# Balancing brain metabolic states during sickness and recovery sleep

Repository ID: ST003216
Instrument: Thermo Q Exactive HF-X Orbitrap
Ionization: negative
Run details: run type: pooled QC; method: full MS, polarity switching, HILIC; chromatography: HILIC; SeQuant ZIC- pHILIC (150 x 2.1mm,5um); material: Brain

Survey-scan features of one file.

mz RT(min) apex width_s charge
210.088 8.95 1.2e6 9 -
969.187 8.95 7.7e5 8 1
160.007 8.95 6.6e5 11 -
153.067 8.95 3.9e5 10 -
76.771 8.95 3.9e5 9 -
242.078 8.95 3.2e5 7 -
613.161 8.97 3.8e6 8 1
76.520 8.97 3.2e6 10 -
102.056 8.97 3.1e6 3 -
307.074 8.97 3.1e6 10 -
76.521 8.97 2.6e6 10 -
288.066 8.97 2.0e6 10 1
145.076 8.97 1.9e6 10 -
228.099 8.97 1.3e6 9 -
143.046 8.97 7.6e5 10 -
177.034 8.97 6.8e5 9 -
135.541 8.97 6.4e5 9 -
260.089 8.97 4.6e5 9 -
257.054 8.97 3.8e5 6 -
304.523 8.97 3.4e5 8 -
167.044 8.97 3.4e5 8 -
307.642 8.97 3.2e5 8 -
153.033 8.97 2.9e5 7 -
80.975 8.99 2.8e6 12 -
291.131 8.99 1.0e6 6 -
218.067 8.99 9.5e5 8 -
388.058 8.99 6.6e5 10 -
227.044 8.99 5.6e5 7 -
107.025 8.99 4.5e5 8 -
286.060 8.99 4.3e5 10 -
482.041 8.99 3.6e5 13 -
808.172 8.99 3.5e5 8 -
197.057 8.99 3.3e5 10 -
214.048 8.99 3.0e5 10 -
93.034 9.01 4.0e6 11 -
121.041 9.01 1.3e6 11 -
101.072 9.01 1.2e6 7 -
125.036 9.01 7.5e5 9 -
109.041 9.01 5.2e5 8 -
635.143 9.01 4.7e5 12 -
86.025 9.01 3.2e5 21 -
146.031 9.03 2.5e6 4 -
328.058 9.03 1.4e6 16 1
235.170 9.03 5.9e5 391 -
116.928 9.03 4.2e5 31 -
169.087 9.03 4.1e5 88 -
113.036 9.03 3.1e5 14 -
487.178 9.05 1.5e6 8 1
146.039 9.07 8.1e5 11 -
144.067 9.07 8.1e5 9 -
129.056 9.07 5.8e5 203 -
121.029 9.08 4.2e6 19 -
138.020 9.08 3.7e6 19 -
87.045 9.08 3.6e6 11 -
131.046 9.08 2.3e6 10 -
263.009 9.08 1.1e6 8 -
131.001 9.08 7.9e5 9 -
107.066 9.08 3.8e5 11 -
151.056 9.08 2.9e5 7 -
147.043 9.10 3.6e6 10 1
146.561 9.10 8.0e5 9 -
145.533 9.10 7.7e5 9 -
174.899 9.10 5.3e5 19 -
245.971 9.10 4.7e5 10 -
331.055 9.10 4.1e5 8 -
170.046 9.10 3.2e5 10 -
134.049 9.10 3.1e5 10 -
112.052 9.12 2.4e6 19 -
315.081 9.12 2.4e6 8 -
231.062 9.12 1.8e6 9 -
293.099 9.12 1.5e6 9 -
365.135 9.12 8.6e5 8 -
349.018 9.12 6.1e5 7 -
172.901 9.12 5.5e5 27 -
100.040 9.12 5.2e5 12 -
135.045 9.12 4.4e5 45 -
250.019 9.12 4.4e5 9 -
301.966 9.12 3.4e5 10 -
234.923 9.12 3.2e5 13 -
102.065 9.12 3.1e5 10 -
174.957 9.14 4.4e6 16 -
175.025 9.14 2.5e6 13 -
146.013 9.14 1.1e6 10 -
168.028 9.14 6.4e5 11 -
357.134 9.14 5.8e5 9 -
327.997 9.14 3.4e5 4 -
146.050 9.16 4.4e6 8 -
93.034 9.16 3.9e6 7 -
129.092 9.16 2.7e6 16 -
146.060 9.16 2.6e6 7 -
182.059 9.16 1.9e6 3 -
261.073 9.16 1.2e6 8 -
207.015 9.16 4.1e5 33 -
96.970 9.18 3.9e6 6 -
158.952 9.18 3.6e6 4 -
329.112 9.18 1.1e6 7 -
146.052 9.18 8.8e5 10 -
250.010 9.18 8.8e5 6 -
254.698 9.18 5.1e5 11 3
251.973 9.18 3.8e5 4 -
501.068 9.18 3.5e5 6 -
766.109 9.18 3.3e5 10 -
178.054 9.20 1.3e6 3 -
98.025 9.20 7.0e5 21 -
236.929 9.20 6.4e5 11 -
411.094 9.20 6.3e5 6 -
292.062 9.20 5.5e5 10 -
204.051 9.20 5.0e5 7 -
166.051 9.20 3.5e5 21 -
140.941 9.20 3.0e5 8 -
346.023 9.21 8.5e5 8 -
382.550 9.21 6.7e5 8 -
184.938 9.21 6.4e5 8 -
343.057 9.21 3.7e5 9 -
264.041 9.23 3.4e6 7 1
122.985 9.23 1.5e6 10 -
428.004 9.23 8.3e5 8 -
611.071 9.23 3.2e5 4 -
157.123 9.25 4.8e6 16 -
114.019 9.25 2.8e6 4 -
174.056 9.25 2.2e6 10 -
152.012 9.25 1.6e6 9 -
204.913 9.25 1.5e6 9 -
95.962 9.25 1.3e6 9 -
244.939 9.25 1.1e6 6 -
286.895 9.25 1.1e6 7 -
282.890 9.25 5.7e5 10 -
82.979 9.25 5.3e5 9 -
168.043 9.25 3.8e5 6 -
222.923 9.27 3.8e6 9 -
112.051 9.27 2.3e6 6 -
84.009 9.27 1.7e6 37 -
180.900 9.27 8.1e5 12 -
106.041 9.27 3.8e5 4 -
256.023 9.29 4.7e6 8 1
439.089 9.29 1.1e6 10 -
357.107 9.29 5.6e5 11 -
278.005 9.29 4.3e5 13 -
479.096 9.29 4.0e5 6 -
101.061 9.31 4.3e6 13 -
130.054 9.31 5.3e5 10 -
318.012 9.31 5.1e5 7 -
94.038 9.31 3.6e5 52 -
296.030 9.33 1.3e6 8 -
429.104 9.33 8.3e5 8 -
133.061 9.33 7.3e5 9 -
397.114 9.33 7.1e5 7 -
152.996 9.33 4.5e5 11 -
343.091 9.33 4.1e5 6 -
174.027 9.34 2.9e6 4 -
86.517 9.34 2.4e6 8 -
174.083 9.34 2.2e6 7 -
160.061 9.34 1.8e6 10 -
71.014 9.34 5.9e5 10 -
140.012 9.34 5.2e5 9 -
214.012 9.34 5.0e5 9 -
96.993 9.34 4.1e5 13 -
244.908 9.34 3.8e5 67 -
174.046 9.36 4.7e6 12 -
115.076 9.36 4.6e6 11 -
138.019 9.36 4.0e6 12 -
87.045 9.36 3.5e6 11 -
74.025 9.36 2.3e6 9 -
389.097 9.36 2.2e6 7 -
174.711 9.36 2.1e6 10 -
173.374 9.36 2.0e6 10 -
177.048 9.36 1.5e6 9 -
84.045 9.36 6.8e5 10 -
411.078 9.36 6.4e5 6 -
532.155 9.36 5.5e5 9 -
238.950 9.36 3.5e5 10 -
137.040 9.38 4.2e6 7 -
174.000 9.38 1.6e6 7 -
108.042 9.38 9.0e5 8 -
133.027 9.38 6.2e5 9 -
105.039 9.38 3.4e5 8 -
425.136 9.38 3.4e5 8 -
225.099 9.40 4.8e6 9 -
371.071 9.40 1.9e6 8 -
171.139 9.40 1.9e6 99 -
174.081 9.40 1.1e6 11 -
320.987 9.40 6.9e5 4 -
207.102 9.40 5.7e5 4 -
307.115 9.40 4.4e5 7 -
403.005 9.40 4.0e5 4 -
273.038 9.42 2.2e6 9 1
205.960 9.42 5.4e5 11 -
196.023 9.42 3.6e5 17 -
175.064 9.42 3.6e5 7 -
112.052 9.44 2.2e6 20 -
386.062 9.44 8.2e5 6 -
156.946 9.46 1.6e6 33 -
115.040 9.46 1.0e6 140 -
273.966 9.46 6.8e5 10 -
329.060 9.46 4.3e5 7 -
71.014 9.46 2.9e5 30 -
304.044 9.47 9.5e5 7 -
103.004 9.47 5.3e5 11 -
368.036 9.47 5.2e5 4 -
382.100 9.47 4.6e5 7 -
